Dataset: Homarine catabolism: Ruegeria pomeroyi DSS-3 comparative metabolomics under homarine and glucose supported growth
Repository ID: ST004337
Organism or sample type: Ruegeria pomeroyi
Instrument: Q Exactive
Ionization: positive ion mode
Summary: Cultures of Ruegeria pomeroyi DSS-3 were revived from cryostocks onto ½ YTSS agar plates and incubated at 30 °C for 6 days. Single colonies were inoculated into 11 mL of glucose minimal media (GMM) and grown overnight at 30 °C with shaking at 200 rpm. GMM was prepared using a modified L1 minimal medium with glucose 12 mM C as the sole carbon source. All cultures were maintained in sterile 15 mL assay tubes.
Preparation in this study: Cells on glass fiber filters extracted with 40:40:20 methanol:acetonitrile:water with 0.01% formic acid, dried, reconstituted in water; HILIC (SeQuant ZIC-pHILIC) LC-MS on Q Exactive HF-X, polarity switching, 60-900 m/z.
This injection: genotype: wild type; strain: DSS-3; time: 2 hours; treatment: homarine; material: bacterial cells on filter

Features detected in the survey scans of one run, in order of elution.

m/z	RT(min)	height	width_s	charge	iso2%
111.0687	15.65	4.6e4	31	-	-
223.0211	15.65	1.6e4	48	-	-
161.9990	15.66	5.7e4	73	-	-
122.0066	15.70	1.9e5	89	-	-
184.0375	15.73	1.7e4	61	-	-
181.1225	15.76	1.6e4	22	-	-
300.9434	15.77	1.6e4	62	-	-
261.1211	15.82	1.7e4	50	-	-
108.0577	15.82	1.7e4	12	-	-
245.9687	15.84	1.8e4	101	-	-
95.0497	15.85	3.5e4	116	-	-
316.1884	15.85	2.5e4	114	-	-
314.0017	15.85	1.7e4	14	-	-
75.0560	15.87	1.3e5	91	-	-
300.9765	15.87	4.0e4	69	-	-
218.9843	15.87	2.9e4	45	-	-
234.1854	15.87	1.6e4	54	-	-
62.0494	15.87	1.6e4	141	-	-
164.9302	15.90	2.5e4	103	-	-
187.9782	15.90	1.7e4	99	-	-
132.1021	15.92	1.7e4	61	-	-
278.9951	15.93	3.5e4	85	-	-
298.9092	15.93	1.8e4	80	-	-
166.1391	15.95	1.7e4	18	-	-
141.0005	15.96	5.5e4	18	-	-
144.9276	16.01	8.8e4	213	-	-
115.0870	16.01	1.8e4	115	-	-
275.0911	16.01	1.7e4	30	-	-
304.2483	16.06	1.8e4	17	-	-
200.0424	16.06	1.6e4	27	-	-
108.0578	16.07	1.7e4	6	-	-
536.1654	16.09	2.2e4	47	-	-
78.9564	16.11	3.9e4	167	-	-
222.9208	16.11	1.8e4	119	-	-
244.0333	16.14	1.9e4	29	-	-
135.1018	16.14	1.7e4	88	-	-
107.0609	16.15	1.9e4	39	-	-
242.9993	16.17	2.4e4	46	-	-
96.0562	16.17	2.3e4	12	-	-
208.0395	16.17	1.6e4	53	-	-
221.0711	16.17	1.6e4	34	-	-
112.0622	16.20	3.5e4	18	-	-
179.0541	16.20	1.9e4	38	-	-
138.0276	16.20	1.6e4	23	-	-
202.9178	16.22	3.1e4	139	-	-
142.0545	16.22	1.9e4	120	-	-
166.1392	16.22	1.9e4	17	-	-
94.5468	16.23	3.7e4	7	-	-
218.8957	16.23	2.1e4	101	-	-
99.0922	16.23	1.6e4	20	-	-
299.9429	16.25	3.2e4	128	-	-
317.0781	16.25	1.6e4	9	-	-
252.0457	16.26	2.1e4	26	-	-
259.1477	16.26	1.8e4	143	-	-
105.0428	16.28	7.3e4	26	-	-
108.0577	16.28	2.0e4	12	-	-
200.0882	16.28	1.8e4	14	-	-
156.9908	16.30	2.8e4	5	-	-
165.0306	16.30	1.8e4	94	-	-
87.0923	16.31	3.7e4	5	-	-
167.1068	16.31	1.8e4	129	-	-
117.0663	16.31	1.8e4	44	-	-
95.0497	16.36	3.2e4	11	-	-
367.0942	16.36	2.8e4	144	-	-
108.0572	16.37	1.7e4	13	-	-
193.1589	16.41	2.0e4	400	-	-
217.9504	16.42	2.1e4	155	-	-
106.0867	16.49	5.6e4	399	-	-
336.3261	16.49	1.6e4	97	-	-
201.9728	16.52	2.6e4	146	-	-
199.1694	16.52	1.8e4	67	-	-
73.0404	16.60	6.1e4	250	-	-
104.1075	16.61	1.1e5	26	-	-
178.0581	16.61	1.7e4	144	-	-
142.0545	16.66	1.6e4	39	-	-
857.2702	16.68	3.4e4	14	-	-
105.0452	16.68	2.2e4	28	-	-
104.1075	16.72	1.1e5	39	-	-
117.1138	16.77	3.2e4	136	-	-
151.0968	16.80	1.8e4	67	-	-
184.0375	16.85	1.9e4	19	-	-
141.0005	16.91	7.2e4	57	-	-
218.1500	16.93	6.2e4	21	-	-
396.3949	16.93	2.8e4	139	-	-
195.1227	16.93	2.0e4	103	-	-
240.1319	16.93	1.8e4	15	-	-
267.9766	16.98	2.3e4	18	-	-
198.9498	16.98	1.9e4	74	-	-
328.9780	16.99	1.9e4	79	-	-
108.0574	17.05	1.6e4	11	-	-
168.9462	17.09	2.1e4	144	-	-
76.0764	17.10	4.0e4	42	-	-
260.9124	17.10	2.4e4	90	-	-
122.0066	17.12	1.9e5	63	-	-
222.9527	17.12	1.7e4	59	-	-
224.0999	17.15	1.7e4	52	-	-
138.0915	17.17	7.2e4	455	-	-
188.9417	17.17	2.4e4	41	-	-
187.9783	17.18	1.9e4	30	-	-
298.9091	17.21	1.7e4	75	-	-
